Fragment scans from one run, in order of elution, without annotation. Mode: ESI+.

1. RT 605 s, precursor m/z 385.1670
82.9815	25
90.9472	56
123.0165	50
137.0335	75
146.0353	22
148.9123	21
153.0677	20
163.0518	26
165.0310	19
181.0582	31
195.0816	28
197.0585	51
216.9024	22
223.0754	19
225.0562	24
251.1076	27
256.1208	19
303.1478	18
304.2926	21
315.1763	25
317.1956	27
324.1252	18
325.1465	20
329.1699	18
338.3380	21
383.1292	23
383.1945	100
383.2724	82

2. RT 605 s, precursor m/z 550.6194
178.0738	16
181.0750	19
191.0463	24
197.0566	22
226.9362	33
231.0496	16
251.1073	29
254.1246	15
263.1096	17
279.1017	24
290.9185	19
290.9596	17
293.0800	16
294.9339	16
296.3174	32
298.3341	100
299.3362	36
307.1780	17
323.1376	30
325.1176	16
335.1683	27
348.2156	15
397.0151	15
463.2360	15
481.2496	37
503.3722	17
548.3351	17
548.4305	19

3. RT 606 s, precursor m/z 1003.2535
90.9459	7
133.9702	9
137.0322	7
164.9210	9
224.0487	11
261.0553	7
265.0930	8
281.0363	10
339.2114	9
343.0016	11
355.0616	12
358.0652	7
371.0935	17
373.0874	21
430.1048	11
432.0866	8
434.9310	8
445.1118	9
446.1177	10
541.0349	10
574.9272	7
601.9081	7
690.8645	7
725.2216	7
999.4810	7
999.7651	12
1000.9446	9
1003.2430	100

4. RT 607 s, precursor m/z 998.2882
182.8702	25
207.0143	31
223.0478	71
225.0248	42
250.9452	23
267.0110	29
281.0382	32
312.0335	25
341.0088	46
342.0095	25
355.0714	45
356.0698	52
357.0583	33
359.0135	42
371.0974	100
372.0877	52
373.0931	32
429.0778	42
430.0911	39
431.0756	32
432.0785	23
445.1172	46
446.1173	23
468.2901	23
504.0975	50
760.8708	23
843.9550	23
994.9322	26

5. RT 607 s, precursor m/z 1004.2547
160.9954	9
191.0203	10
235.0795	10
268.9812	9
299.0573	11
319.1807	9
341.0104	24
342.9981	10
343.1660	12
357.0542	29
359.0130	9
373.1791	9
379.9854	10
431.0804	12
447.1259	9
495.2699	12
525.0278	9
550.0338	8
565.2705	10
627.2936	9
712.9564	10
732.9217	9
781.2094	9
966.2585	14
1000.2965	14
1000.5654	9
1002.2921	18
1004.2487	100

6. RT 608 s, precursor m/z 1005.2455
193.0029	5
216.9080	6
216.9792	5
223.0542	11
263.0364	5
299.1106	6
324.1380	5
345.1541	6
347.1671	6
373.0796	8
374.0945	5
436.2841	5
445.1052	5
446.1175	8
475.7480	7
494.1975	5
504.1211	6
564.9460	5
631.3610	6
666.8953	6
671.6385	5
683.1320	5
878.1393	7
1001.6646	5
1001.7799	8
1003.0662	8
1003.2512	100
1005.2543	59

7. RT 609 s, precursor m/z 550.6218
80.9174	1
83.0241	1
90.9462	1
123.0165	1
135.0540	1
145.0044	1
175.0099	1
179.0811	1
191.0123	1
209.0572	1
226.9758	1
265.0914	1
296.3203	1
298.3348	8
299.3381	1
345.1515	1
353.2057	1
377.1464	1
379.2513	1
409.2014	1
411.1884	1
419.1691	1
421.2296	1
493.1920	1
510.9790	1
547.3528	1
547.4205	1
550.6270	100

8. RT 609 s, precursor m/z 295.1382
80.9163	8
90.9464	66
96.0601	7
100.0805	10
119.0559	9
123.0185	24
158.9411	33
160.9949	8
179.0491	16
179.0843	14
181.0284	8
187.1363	9
195.0824	15
221.0944	19
223.0792	8
226.9339	17
227.0077	8
231.0529	9
235.1182	22
237.0932	37
237.1316	7
238.0948	10
254.2666	18
261.0553	9
289.8720	8
293.1307	9
293.1605	9
295.1394	100

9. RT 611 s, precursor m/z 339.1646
80.9167	19
83.0538	24
93.0397	30
97.0744	21
109.0748	30
111.0900	46
114.0644	43
123.0163	20
123.0655	19
137.0342	22
163.0532	23
163.1332	19
168.0880	19
184.1507	27
193.0606	25
204.9592	25
208.1926	20
231.0597	18
251.1133	28
254.9639	18
269.0607	27
279.1062	38
303.2977	42
321.3028	54
337.0858	22
337.1125	57
337.1598	100
339.1679	91

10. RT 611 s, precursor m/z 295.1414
80.9185	12
83.0558	7
85.0001	10
90.9469	71
107.9395	8
118.9441	7
123.0145	22
133.0362	8
158.9415	43
165.0638	10
167.1584	7
171.0584	7
178.1325	11
179.0466	24
181.0595	10
195.0794	7
196.0875	23
221.0980	8
223.0860	19
226.9335	14
227.0155	12
235.1116	10
237.0960	9
239.1454	8
249.1435	8
293.1173	10
293.1588	36
295.1421	100

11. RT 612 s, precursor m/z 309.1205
80.9155	26
83.0561	12
97.0367	12
121.0396	11
123.0172	37
125.0376	12
140.8822	21
144.0508	11
148.0634	11
175.0146	27
179.0482	31
181.0661	73
193.0635	20
221.0940	12
221.1299	14
233.0923	14
237.0928	41
241.0347	18
243.9256	12
249.1713	12
251.1058	24
266.0898	11
268.2805	17
293.2770	21
307.0437	17
307.1375	70
307.1754	74
309.1215	100

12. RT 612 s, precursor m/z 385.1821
80.9175	32
95.0188	11
121.0410	11
123.0143	18
135.0704	12
137.0360	18
144.9998	12
158.9472	10
179.0506	10
181.0607	12
183.0463	21
197.0605	23
198.0611	10
247.0409	19
255.1063	18
271.0426	10
275.1618	10
309.1365	12
310.1236	12
311.1660	10
313.1626	10
318.9821	12
327.1723	10
344.1031	11
383.1611	58
383.2029	26
383.2555	24
385.1782	100

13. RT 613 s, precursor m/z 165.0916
83.0286	22
107.0327	5
124.0616	68
125.0460	5
138.0681	8
148.0603	6
165.0929	100

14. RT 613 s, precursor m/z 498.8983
82.9184	20
123.0141	36
148.9628	22
158.9399	26
175.0111	29
179.0490	37
181.0719	32
195.0733	26
209.0642	31
221.1073	27
226.9346	90
227.0859	21
255.1041	22
265.1333	37
269.1240	25
280.1106	25
295.0367	28
324.1456	24
325.1566	35
361.2332	21
369.1749	38
371.1608	26
437.2310	36
496.2939	36
496.3629	28
497.1752	26
497.2352	83
497.2678	100

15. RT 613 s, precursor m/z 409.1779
80.9162	20
90.9473	21
149.0733	16
166.1176	13
175.0519	13
177.0681	28
195.0465	13
207.1199	15
209.0620	26
223.0704	13
231.0868	12
240.8397	12
242.9734	12
250.0938	14
260.0906	12
263.1445	11
272.9654	17
279.1447	15
289.1300	26
293.1696	14
301.0960	13
309.1282	12
349.1516	13
351.1683	62
352.1783	11
407.1649	38
407.2058	100
407.2988	11

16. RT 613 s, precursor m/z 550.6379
80.9169	18
132.9622	15
174.9374	12
193.0240	13
197.0586	12
200.9366	18
206.0296	16
213.1021	13
223.0767	16
226.9364	12
237.1705	15
241.0292	17
248.1561	14
253.1007	17
279.1031	16
287.0821	13
291.0703	15
296.3157	23
298.3363	100
299.3400	66
319.0995	21
327.0070	16
351.1770	12
377.2159	14
422.9525	21
481.2833	14
491.2974	16
548.3708	19

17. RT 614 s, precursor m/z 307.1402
82.9149	19
90.9502	16
115.0492	8
124.0601	7
132.9612	10
137.1106	9
140.9301	10
170.9519	10
173.0578	8
179.0480	7
181.0630	8
181.9979	9
186.9767	8
192.9346	7
219.1159	8
222.1557	8
223.0853	8
237.0964	8
249.0564	7
249.0936	19
250.1555	11
251.0762	9
251.1149	12
268.0461	7
277.1717	9
277.2075	9
305.1523	46
307.1425	100

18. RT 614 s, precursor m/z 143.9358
85.0119	1
103.9283	16
121.9406	100
131.9376	75
132.9352	1

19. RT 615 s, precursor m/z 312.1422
90.9464	53
101.0306	25
123.0168	82
126.9444	28
137.0319	38
138.0409	39
138.0734	25
139.0471	35
141.0258	27
172.9999	29
181.0643	36
182.0711	32
182.9411	37
183.0110	24
183.0461	49
184.9605	31
188.0038	25
190.0077	27
193.0600	25
195.0846	43
202.1058	29
237.0929	96
238.0750	25
251.0795	26
293.1217	28
294.1205	26
310.1222	36
310.3036	100

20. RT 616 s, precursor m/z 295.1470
80.9169	18
82.9140	8
90.9479	100
123.0143	29
124.0277	9
137.0302	7
144.9996	8
153.0667	7
158.9462	64
159.9511	7
179.0500	8
181.0605	13
193.0659	14
195.0817	16
205.1341	8
225.9440	7
226.9359	56
227.0068	7
228.9068	8
233.1004	14
235.1151	15
237.0947	53
238.0926	7
247.1230	8
283.7467	8
293.1260	18
293.1579	33
293.2110	8

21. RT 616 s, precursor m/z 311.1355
80.9164	16
107.0623	11
107.9388	18
116.9650	12
123.0148	28
124.9948	13
146.0414	11
158.9411	30
168.0914	10
175.0150	23
175.0851	9
176.9971	14
181.0624	16
183.0426	11
195.0779	16
197.0558	11
201.0404	10
221.1046	12
237.0866	16
241.9877	12
251.1041	23
253.1255	16
268.2835	19
269.0556	13
275.1066	10
309.1237	49
309.1565	85
311.1385	100

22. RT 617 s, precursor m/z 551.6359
80.9179	3
115.0525	2
123.0172	4
140.0907	2
158.9427	4
175.0198	2
189.0315	3
203.0491	3
205.0774	2
218.9080	2
251.0807	2
274.9082	2
293.1243	3
296.3245	2
298.3361	27
299.3440	4
324.9795	3
355.0613	2
365.1843	3
373.1607	2
388.1032	2
481.2452	2
497.2651	2
513.0403	2
549.2755	3
549.3523	5
549.6226	2
551.6307	100

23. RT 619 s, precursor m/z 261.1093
80.9173	95
90.9476	45
107.9358	42
124.0607	38
130.0957	55
138.0842	92
156.9784	60
163.0856	66
175.9407	46
189.0557	42
203.0211	49
205.0260	92
206.1018	52
219.0474	100
222.9635	38
233.9833	45
234.1369	45

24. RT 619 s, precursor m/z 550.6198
82.9141	1
90.9441	1
101.0316	1
132.9602	1
153.0658	1
175.0143	1
181.0621	2
189.0003	1
208.8769	1
209.0872	1
251.0721	1
270.0309	1
279.1064	1
293.1212	1
294.0601	1
296.3182	2
298.3349	13
299.3340	2
323.1332	2
325.1651	1
326.9346	1
335.1335	1
344.2056	1
417.3344	1
474.5389	1
485.3520	1
487.3582	1
550.6268	100

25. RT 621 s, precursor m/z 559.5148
101.0431	4
122.9608	4
123.0159	6
145.9794	6
156.9351	5
158.9393	6
184.9555	6
203.1046	4
207.0789	5
211.0918	6
216.9076	7
218.9017	7
226.9352	9
256.0902	5
295.1486	7
310.1517	4
352.9004	6
359.0253	5
380.9918	5
391.2062	4
401.0951	4
420.8775	5
471.2485	4
494.0039	4
557.2925	22
557.3262	15
557.4967	8
559.5131	100

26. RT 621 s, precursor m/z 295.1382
90.9461	86
104.9333	11
109.0713	7
111.0870	8
123.0152	15
131.0340	7
147.0527	9
158.9411	61
159.9476	11
165.0700	9
177.0685	8
177.1029	8
179.0496	11
181.0695	8
184.9952	9
221.0984	12
223.0692	9
226.9352	10
235.0804	12
235.1138	15
237.0963	23
237.1307	8
252.9500	9
270.9742	9
293.0979	8
293.1196	15
293.1577	14
295.1397	100

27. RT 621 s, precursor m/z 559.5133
82.9146	6
123.0197	5
137.0376	4
158.9423	6
165.0318	4
197.0620	5
197.0910	4
216.9076	5
226.9380	7
235.0756	3
237.0928	5
253.0964	4
306.9731	4
316.0229	3
367.1670	3
409.2129	4
488.2473	3
489.2440	3
501.2352	5
556.2297	5
556.2723	3
557.2588	8
557.3229	11
557.3940	6
557.4370	3
557.4810	3
557.5078	4
559.5166	100

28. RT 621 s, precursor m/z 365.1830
90.9473	65
123.0151	13
137.0161	12
158.9406	40
163.0507	26
177.0322	13
195.0759	32
223.0789	17
226.9319	84
233.1067	15
237.0900	31
247.0696	14
249.1624	21
259.1224	14
261.0990	12
273.0878	13
293.1226	25
297.0548	12
305.1286	13
305.1622	15
306.1638	15
307.1276	13
323.0760	14
363.0945	21
363.1692	20
363.2068	20
363.2510	37
365.1857	100

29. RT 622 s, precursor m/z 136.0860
121.0654	11
122.0573	2
136.0878	100

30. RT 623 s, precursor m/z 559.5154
115.9426	2
124.9948	2
170.9476	2
178.9533	2
179.0500	2
184.8683	3
190.0744	2
194.0760	2
217.0779	2
226.9334	4
234.9967	2
235.1152	2
249.1769	2
278.0925	2
311.1384	2
312.2852	2
329.1495	2
330.1518	3
384.1606	2
400.9709	2
493.0890	2
507.2211	2
527.3104	2
556.4933	2
557.2516	4
557.2937	4
557.4911	5
559.5161	100

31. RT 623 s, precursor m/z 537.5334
137.0313	22
150.0420	18
158.9435	32
193.0624	19
194.0922	19
226.9368	72
234.1345	19
237.0932	35
253.0842	28
281.2780	23
282.2627	100
283.2713	25
291.0689	25
299.2994	54
300.3073	19
329.1423	24
336.1819	32
343.8738	21
454.2334	21
454.9854	28
471.3427	20
516.3455	22
534.2540	19
535.2439	26
535.2753	32
535.3199	33
535.3630	24
537.5316	72

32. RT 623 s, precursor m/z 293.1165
82.9127	10
90.9464	100
96.8939	11
116.9707	12
117.0773	8
123.0162	40
158.9434	68
159.9436	8
165.0315	7
165.1430	8
206.8803	6
208.0880	9
221.0961	18
223.0844	12
225.9672	12
226.9359	40
227.0125	9
232.9594	7
233.0618	10
233.0999	9
234.0677	8
235.1197	27
237.0917	23
248.1458	10
275.1540	9
291.1095	27
291.1508	17
291.1784	38

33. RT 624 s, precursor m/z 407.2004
90.9457	22
123.0167	24
165.0365	13
206.8745	15
207.1212	13
239.0345	14
249.0959	22
257.1080	13
263.1516	13
272.9455	20
273.0880	13
275.1074	16
289.1016	18
295.1382	12
302.0618	12
337.1554	36
337.2210	14
339.1391	22
347.1080	13
347.1698	20
349.1511	20
351.1646	27
360.3205	20
387.1760	13
405.1850	38
405.2248	28
405.3183	15
407.1965	100

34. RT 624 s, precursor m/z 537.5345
156.9746	7
179.0847	7
198.9754	10
225.0603	7
232.9086	7
235.1175	13
249.0948	9
252.8680	6
265.9575	7
275.1580	8
281.2809	14
282.2666	100
284.3143	10
289.0509	9
299.2927	10
309.2528	8
363.1164	7
365.1519	6
413.0677	11
421.2333	8
460.9626	6
481.2436	8
534.2727	9
535.2009	8
535.2620	12
535.3229	10
535.3564	7
537.5357	41

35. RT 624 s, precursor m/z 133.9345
82.9057	9
105.9235	9
123.9412	60
133.9360	100

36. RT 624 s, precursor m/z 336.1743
80.9143	35
85.0258	33
97.0385	39
109.0760	72
129.0479	36
142.9129	44
177.1467	37
180.9377	33
191.0455	45
203.0994	33
205.1159	35
209.0610	60
210.0196	33
211.0792	41
223.0841	46
223.1897	36
246.0754	35
257.1613	34
267.1116	36
268.9543	88
277.1264	88
277.1641	75
279.1436	76
290.1644	46
299.0391	36
334.1550	58
334.1859	49
336.1776	100

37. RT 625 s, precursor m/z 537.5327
123.0151	14
158.9413	25
159.0160	18
172.9600	17
197.0586	18
226.9364	23
231.0541	12
237.0916	16
237.1328	15
251.1125	13
261.0534	20
267.1114	22
281.2820	14
282.2668	100
283.1025	13
283.2698	43
294.9258	17
299.2962	22
339.1325	15
359.0097	13
405.3387	15
467.1794	13
493.1478	13
496.8568	25
534.2529	24
535.2350	33
535.3110	22
537.5345	96

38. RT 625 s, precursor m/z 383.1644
121.0357	11
123.0171	19
137.0309	19
179.0501	18
181.0655	28
183.0476	18
193.0641	30
195.0821	35
197.0640	13
208.9584	11
210.0650	12
211.0800	27
216.9042	17
223.0852	16
237.0938	20
246.0923	12
251.1084	25
254.0923	12
255.1134	47
264.1896	15
265.0937	16
295.1380	17
321.1548	24
323.1347	13
325.1569	14
335.1400	15
341.1602	12
381.1796	100

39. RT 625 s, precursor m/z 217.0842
80.9165	100
82.9129	5
90.9456	33
102.9744	6
133.9067	8
148.9087	6
148.9922	5
170.9331	5
175.0562	5
215.0715	5

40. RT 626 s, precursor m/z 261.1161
80.9157	4
90.9469	4
124.9958	4
138.0779	4
157.0339	5
161.1161	5
167.0482	6
176.1200	5
176.9912	5
180.8537	3
185.0482	4
192.0180	5
205.1001	4
218.8787	4
244.1105	3
253.9059	4
261.1176	100

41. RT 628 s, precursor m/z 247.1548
107.9450	1
124.0618	100
125.0647	10
148.0659	11
165.0914	3
189.0918	3
191.0089	2
206.1198	3
207.1273	2
247.1526	14

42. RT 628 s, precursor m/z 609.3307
177.0664	4
183.9735	5
191.0071	5
197.0578	5
219.0435	5
223.0762	8
241.0324	5
247.1553	4
269.1198	7
275.0716	6
278.1718	5
293.1211	5
303.1012	5
305.1228	5
325.1518	5
349.1584	4
429.1670	5
435.1697	5
457.1866	4
468.2643	4
482.2509	5
495.2220	5
548.3439	4
607.1486	5
607.2816	9
607.2984	9
607.7111	5
609.3359	100

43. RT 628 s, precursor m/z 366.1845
81.0004	44
83.0601	57
121.0763	40
123.0147	53
135.0598	89
146.9785	36
150.9809	43
163.0506	37
181.0696	44
183.0440	50
193.0655	69
195.0468	51
195.0760	38
197.0567	44
223.0808	74
227.9759	41
235.1178	54
237.0926	99
249.0970	38
249.1275	40
259.0781	38
282.9501	39
296.0420	41
297.1199	53
298.9933	36
319.1474	40
322.9591	100
364.2137	66

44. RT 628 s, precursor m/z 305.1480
80.9144	76
90.9463	66
91.0245	69
122.9773	58
124.0729	49
132.9578	58
135.0915	48
154.1275	54
157.0694	43
165.0294	48
179.0462	58
192.1062	48
193.0653	42
215.0204	60
217.1050	55
220.9639	52
233.0572	54
235.0503	96
245.0590	49
245.1013	69
257.0638	49
259.0476	36
261.0568	49
287.0822	49
287.0977	54
303.1056	100
303.1352	51
303.1750	52

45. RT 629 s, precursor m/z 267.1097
80.9160	16
97.0706	10
111.0893	7
123.0189	10
123.0530	7
125.1074	8
129.9593	5
139.0308	7
140.9474	6
151.0537	9
156.9708	9
158.9454	5
166.1010	7
181.0726	12
191.0464	9
198.9728	5
200.9538	7
201.0307	7
204.0010	8
205.1037	6
208.8863	7
209.0621	6
211.0751	5
213.1434	6
226.2338	9
237.1142	7
265.1613	8
267.1090	100

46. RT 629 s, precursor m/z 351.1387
80.9150	30
90.9480	38
123.0131	44
156.9596	17
158.9451	31
184.8643	17
193.0671	71
198.9785	16
203.0866	16
211.0408	16
215.0118	18
216.9050	50
221.0279	16
226.9356	71
265.1308	33
285.0511	20
290.1224	17
291.1069	37
291.1417	26
293.1217	58
293.1557	50
294.1719	16
309.0886	17
349.0567	18
349.1161	28
349.1599	82
349.1864	100
349.3268	24

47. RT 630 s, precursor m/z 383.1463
95.0184	19
104.9645	13
106.9254	13
123.0170	46
137.0340	21
138.0377	24
139.0080	11
163.0056	13
177.0674	19
179.0461	12
179.0888	12
185.0605	12
216.9082	24
226.0979	14
237.0960	27
255.0522	13
255.1052	15
259.0113	12
265.1195	13
307.1387	19
308.1426	18
311.1504	12
313.1472	12
315.1835	18
316.9102	12
381.0928	11
381.1811	100
381.2252	23

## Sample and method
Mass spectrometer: maXis
Study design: Evaluation of a fecal sampling kit by LC-MS, comparing swab storage solutions of 95% versus 100% ethanol. Kit components (swabs, solutions) and solvents were run as blanks alongside human fecal swab samples.
Run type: blank
Data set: 20200205 FecalKit LCMS Evaluation
Keywords: fecal, swabs
Repository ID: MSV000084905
